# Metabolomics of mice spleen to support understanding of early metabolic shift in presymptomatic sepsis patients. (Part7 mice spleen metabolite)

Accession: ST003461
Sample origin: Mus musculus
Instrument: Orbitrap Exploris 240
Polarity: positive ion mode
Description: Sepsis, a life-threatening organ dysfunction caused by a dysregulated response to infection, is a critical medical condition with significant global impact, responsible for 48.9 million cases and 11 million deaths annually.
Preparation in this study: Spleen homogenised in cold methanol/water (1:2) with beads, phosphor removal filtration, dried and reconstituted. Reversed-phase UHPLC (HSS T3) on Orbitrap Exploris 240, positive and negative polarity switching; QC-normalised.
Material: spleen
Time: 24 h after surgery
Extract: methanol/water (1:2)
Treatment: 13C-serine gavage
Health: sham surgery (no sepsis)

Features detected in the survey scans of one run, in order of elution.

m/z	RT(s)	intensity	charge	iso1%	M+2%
571.331	376	3.9e5	-	-	-
460.313	376	3.4e5	-	-	-
558.811	376	3.3e5	2	53	-
498.293	377	2.2e6	2	48	-
555.314	377	2.0e6	2	55	-
246.170	377	1.7e6	-	-	-
643.300	377	1.7e6	2	56	-
757.420	377	1.4e6	3	106	-
303.095	377	1.2e6	-	-	-
423.260	377	8.8e5	1	26	-
451.267	377	8.5e5	-	-	-
397.244	377	8.5e5	-	-	-
842.437	377	6.2e5	3	133	-
464.782	377	4.3e5	-	-	-
465.234	377	4.0e5	-	-	-
641.604	377	3.1e5	-	-	-
513.340	377	3.0e5	-	-	-
642.353	377	2.7e5	-	-	-
527.355	378	1.7e6	-	-	-
761.364	378	1.2e6	2	73	-
463.774	378	1.1e6	2	39	-
548.968	378	8.2e5	-	-	-
315.132	378	8.0e5	-	-	-
507.911	378	7.2e5	-	-	-
327.724	378	7.0e5	-	-	-
777.332	378	5.4e5	2	93	-
659.269	378	5.1e5	-	-	-
518.558	378	4.7e5	-	-	-
403.713	378	2.8e6	2	43	-
441.788	378	1.2e6	2	51	-
357.719	378	6.3e5	-	-	-
624.365	378	6.1e5	-	-	-
415.255	378	5.4e5	-	-	-
358.207	378	5.3e5	-	-	-
346.714	378	5.1e5	-	-	-
505.323	378	4.9e5	-	-	-
430.265	378	3.8e5	-	-	-
430.302	378	3.0e5	-	-	-
786.432	378	2.7e5	-	-	-
566.329	378	2.7e5	-	-	-
213.160	379	2.4e6	-	-	-
745.415	379	1.8e6	1	42	-
532.370	379	1.8e6	1	27	-
658.690	379	1.3e6	3	123	-
456.318	379	1.2e6	-	-	-
185.165	379	1.1e6	-	-	-
232.167	379	1.0e6	-	-	-
269.126	379	8.3e5	-	-	-
743.457	379	7.8e5	3	127	-
538.323	379	5.9e5	1	33	-
558.312	379	5.5e5	-	-	-
512.283	379	5.0e5	-	-	-
423.223	379	4.1e5	-	-	-
70.065	379	3.5e5	-	-	-
334.177	379	3.5e5	-	-	-
601.392	379	3.0e5	-	-	-
169.086	379	2.8e5	-	-	-
359.229	379	2.7e5	-	-	-
447.318	380	2.9e6	-	-	-
380.218	380	1.8e6	-	-	-
743.910	380	1.6e6	2	107	-
330.142	380	1.6e6	-	-	-
552.337	380	1.4e6	1	37	-
132.102	380	1.2e6	-	-	-
187.108	380	1.1e6	-	-	-
331.095	380	9.7e5	-	-	-
766.111	380	9.7e5	3	116	-
492.298	380	9.1e5	2	46	-
467.562	380	8.2e5	3	63	-
700.839	380	8.1e5	2	70	-
575.086	380	7.9e5	-	-	-
575.337	380	6.5e5	-	-	-
239.137	380	6.1e5	-	-	-
500.356	380	5.0e5	-	-	-
211.144	380	4.6e5	-	-	-
525.328	380	4.4e5	-	-	-
528.290	380	4.0e5	-	-	-
104.071	380	3.9e5	-	-	-
563.261	380	3.4e5	1	56	-
417.234	380	3.2e5	-	-	-
289.116	380	2.8e5	-	-	-
617.361	380	2.7e5	-	-	-
467.286	380	2.1e6	-	-	-
353.722	380	1.8e6	2	37	-
316.223	380	1.4e6	-	-	-
381.729	380	1.3e6	-	-	-
443.883	380	1.3e6	3	57	-
269.095	380	1.1e6	-	-	-
452.730	380	1.1e6	-	-	-
729.350	380	9.8e5	2	79	-
665.109	380	9.5e5	2	46	-
528.093	380	9.1e5	-	-	-
665.321	380	8.3e5	-	-	-
527.892	380	8.0e5	-	-	-
486.569	380	7.3e5	3	102	-
338.148	380	7.2e5	-	-	-
599.376	380	6.9e5	1	31	-
664.858	380	6.9e5	2	108	-
496.275	380	5.9e5	3	73	-
527.692	380	5.6e5	-	-	-
